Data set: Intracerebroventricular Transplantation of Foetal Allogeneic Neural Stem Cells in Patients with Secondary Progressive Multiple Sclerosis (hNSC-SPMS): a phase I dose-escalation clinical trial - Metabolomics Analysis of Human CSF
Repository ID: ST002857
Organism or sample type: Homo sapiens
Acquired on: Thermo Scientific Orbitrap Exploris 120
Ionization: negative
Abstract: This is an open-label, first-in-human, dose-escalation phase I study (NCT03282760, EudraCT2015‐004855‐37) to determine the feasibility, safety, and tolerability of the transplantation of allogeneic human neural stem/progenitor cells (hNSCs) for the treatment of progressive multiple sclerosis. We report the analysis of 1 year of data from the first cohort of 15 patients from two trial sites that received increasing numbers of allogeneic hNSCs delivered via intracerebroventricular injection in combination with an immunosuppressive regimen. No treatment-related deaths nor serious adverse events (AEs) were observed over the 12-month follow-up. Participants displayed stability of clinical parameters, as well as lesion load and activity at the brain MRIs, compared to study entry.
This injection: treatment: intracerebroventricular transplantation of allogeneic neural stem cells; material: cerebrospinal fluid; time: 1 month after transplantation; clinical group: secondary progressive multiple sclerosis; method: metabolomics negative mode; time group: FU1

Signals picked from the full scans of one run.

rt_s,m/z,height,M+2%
177,884.1115,1.7e5,-
177,82.9541,1.5e5,-
177,523.0618,9.2e4,-
177,140.9862,6.7e4,-
177,475.1317,1.2e6,18
177,511.1083,5.9e5,63
177,248.5817,1.2e5,-
177,655.0685,6.7e4,-
178,132.8679,1.1e6,-
178,535.1529,4.3e5,-
178,750.1647,2.2e5,-
178,161.0456,1.7e5,-
178,748.1911,1.3e5,-
178,538.1279,1.1e5,-
178,222.1248,6.7e4,-
178,730.1787,5.4e5,-
178,726.1429,1.2e5,-
178,731.1760,4.7e5,-
178,597.1175,4.7e5,-
178,225.0077,1.1e5,-
178,797.1654,7.5e4,-
178,653.1434,1.7e5,-
178,114.9493,7.6e4,-
179,65.0145,6.9e5,-
179,374.0440,3.5e5,-
179,375.0420,3.2e5,-
179,726.1783,2.3e5,36
179,425.0711,1.5e5,-
179,126.9359,7.7e4,-
179,463.0958,7.5e4,-
179,504.1221,7.4e4,-
179,833.1896,7.1e4,-
179,321.0628,6.9e4,-
179,133.9917,6.2e4,-
179,445.0848,4.2e5,21
179,314.0824,2.4e5,-
179,315.0578,1.9e5,-
179,241.0390,1.8e5,-
179,167.0201,1.2e5,-
179,599.1314,1.1e5,-
179,671.1184,1.0e5,-
179,418.3439,9.7e4,-
179,519.1037,8.3e4,-
179,375.0247,7.3e4,-
179,958.1512,6.7e4,-
179,748.1464,6.6e5,46
179,389.0765,2.9e5,23
179,929.1325,2.4e5,103
179,116.9725,2.2e5,-
179,93.0206,1.5e5,-
179,731.1566,1.1e5,-
179,387.0971,1.0e5,-
179,587.1065,8.6e4,-
179,301.0232,8.5e4,-
179,71.0139,8.3e4,-
179,176.8841,7.5e4,-
179,499.0895,1.4e6,-
179,391.2621,6.4e5,33
179,366.2685,6.4e5,-
179,209.0127,3.8e5,-
179,120.0316,3.1e5,-
179,167.8367,1.5e5,-
179,300.0258,1.3e5,-
179,279.1637,1.0e5,-
179,449.0610,9.2e4,-
179,201.9575,8.1e4,-
179,653.0880,7.8e4,-
179,393.2960,7.4e4,-
179,433.0662,7.0e4,-
179,783.0735,6.4e4,-
180,367.2617,9.8e5,-
180,391.3060,7.3e5,-
180,267.2330,6.8e5,-
180,869.1644,1.4e5,54
180,161.9136,1.2e5,-
180,401.2907,1.1e5,-
180,298.1564,1.0e5,-
180,431.0689,9.0e4,-
180,809.1624,8.9e4,79
180,349.0553,8.3e4,-
180,576.1063,7.9e4,-
180,425.1855,7.4e4,-
180,646.1313,7.1e4,-
180,349.2360,6.9e4,-
180,160.9115,6.9e4,-
180,647.1274,6.8e4,-
180,305.1974,2.7e5,-
180,168.9893,8.9e4,-
180,585.5282,8.4e4,-
180,158.8709,7.7e4,-
180,215.0328,6.8e4,-
180,275.0544,4.6e5,-
180,341.1741,2.2e5,-
180,631.0785,1.1e5,-
180,633.0757,1.0e5,-
180,118.9695,8.5e4,-
181,277.0514,1.5e5,-
181,419.1515,1.5e5,-
181,343.1709,9.0e4,-
181,797.1449,8.0e4,-
